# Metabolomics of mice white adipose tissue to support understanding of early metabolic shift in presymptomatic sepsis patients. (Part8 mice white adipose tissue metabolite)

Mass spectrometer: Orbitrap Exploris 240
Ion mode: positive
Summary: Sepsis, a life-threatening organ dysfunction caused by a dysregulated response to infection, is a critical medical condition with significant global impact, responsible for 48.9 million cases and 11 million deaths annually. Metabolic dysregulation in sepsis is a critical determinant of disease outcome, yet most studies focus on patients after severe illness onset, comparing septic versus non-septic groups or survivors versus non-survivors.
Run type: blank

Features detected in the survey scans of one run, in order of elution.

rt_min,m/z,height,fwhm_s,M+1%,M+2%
12.48,337.932,5.4e4,7,-,-
12.50,348.275,2.6e5,5,-,-
12.50,518.812,7.5e4,20,-,-
12.50,619.527,6.5e4,22,-,-
12.50,433.332,5.4e4,10,-,-
12.51,98.079,7.9e4,53,-,-
12.51,135.102,6.5e4,13,-,-
12.51,180.102,5.7e4,8,-,-
12.51,213.112,5.6e4,8,-,-
12.52,291.195,8.3e4,96,-,-
12.52,155.047,5.6e4,12,-,-
12.52,299.014,5.6e4,4,-,-
12.53,477.301,9.4e4,21,-,-
12.53,587.868,9.4e4,33,-,-
12.53,89.964,6.9e4,31,-,-
12.53,760.463,6.3e4,12,-,-
12.54,287.269,7.5e4,9,-,-
12.54,129.048,6.6e4,26,-,-
12.54,297.082,6.6e4,4,-,-
12.54,340.358,5.9e4,9,-,-
12.54,670.233,5.3e4,9,-,-
12.54,380.814,4.7e4,4,-,-
12.55,106.086,7.6e4,18,-,-
12.55,168.102,7.0e4,46,-,-
12.55,469.329,6.2e4,40,-,-
12.55,237.221,5.9e4,10,-,-
12.55,88.022,5.7e4,16,-,-
12.55,380.301,5.3e4,5,-,-
12.56,510.400,1.9e5,8,-,-
12.56,315.253,6.8e4,9,-,-
12.56,125.032,6.8e4,55,-,-
12.56,215.126,6.6e4,5,-,-
12.56,148.973,5.4e4,3,-,-
12.56,241.204,5.3e4,6,-,-
12.57,187.133,6.3e4,17,-,-
12.57,133.962,5.0e4,10,-,-
12.57,330.009,4.9e4,5,-,-
12.58,96.044,7.9e4,66,-,-
12.58,97.101,7.3e4,47,-,-
12.58,136.990,6.7e4,17,-,-
12.58,244.227,6.7e4,40,-,-
12.58,103.050,6.5e4,5,-,-
12.58,319.284,6.2e4,18,-,-
12.58,761.584,6.1e4,5,-,-
12.58,197.117,5.8e4,5,-,-
12.58,422.311,5.7e4,8,-,-
12.59,691.350,6.8e4,5,-,-
12.59,684.297,6.5e4,5,-,-
12.59,218.212,5.7e4,14,-,-
12.61,200.165,7.1e4,19,-,-
12.61,245.051,7.1e4,23,-,-
12.61,355.286,5.8e4,13,-,-
12.61,631.894,5.7e4,7,-,-
12.61,123.055,5.4e4,7,-,-
12.62,192.008,8.0e4,94,-,-
12.62,297.242,7.1e4,55,-,-
12.62,513.416,6.9e4,13,-,-
12.62,719.703,6.5e4,11,-,-
12.62,267.268,5.4e4,4,-,-
12.62,496.421,5.4e4,7,-,-
12.62,422.804,4.8e4,3,-,-
12.63,466.374,1.5e5,7,-,-
12.63,716.552,1.3e5,13,-,-
12.63,684.203,7.6e4,27,-,-
12.63,491.309,7.5e4,4,-,-
12.63,532.710,6.7e4,42,-,-
12.63,135.102,6.2e4,18,-,-
12.63,440.268,6.2e4,7,-,-
12.63,246.243,5.2e4,4,-,-
12.63,237.148,4.7e4,7,-,-
12.64,323.916,8.5e4,55,-,-
12.64,467.301,7.3e4,8,-,-
12.64,268.227,7.0e4,22,-,-
12.65,309.227,5.7e4,8,-,-
12.66,717.556,7.3e4,9,-,-
12.66,385.136,6.4e4,11,-,-
12.66,422.348,5.5e4,5,-,-
12.66,538.539,5.2e4,14,-,-
12.67,624.236,6.2e4,4,-,-
12.68,672.526,2.2e5,12,44,-
12.68,522.753,6.2e4,17,-,-
12.68,85.101,5.5e4,9,-,-
12.68,167.070,5.2e4,3,-,-
12.69,103.050,7.9e4,38,-,-
12.69,554.410,6.1e4,11,-,-
12.71,196.126,6.2e4,15,-,-
12.71,423.275,5.6e4,7,-,-
12.72,628.499,2.8e5,12,40,-
12.72,184.133,7.2e4,10,-,-
12.72,700.261,6.3e4,12,-,-
12.72,156.102,5.3e4,6,-,-
12.72,215.127,5.3e4,5,-,-
12.72,617.384,5.0e4,5,-,-
12.73,253.946,6.8e4,9,-,-
12.73,193.159,6.3e4,16,-,-
12.73,93.070,4.7e4,5,-,-
12.74,73.969,7.4e4,9,-,-
12.74,691.350,6.6e4,4,-,-
12.74,343.296,6.3e4,28,-,-
12.74,128.964,5.2e4,7,-,-
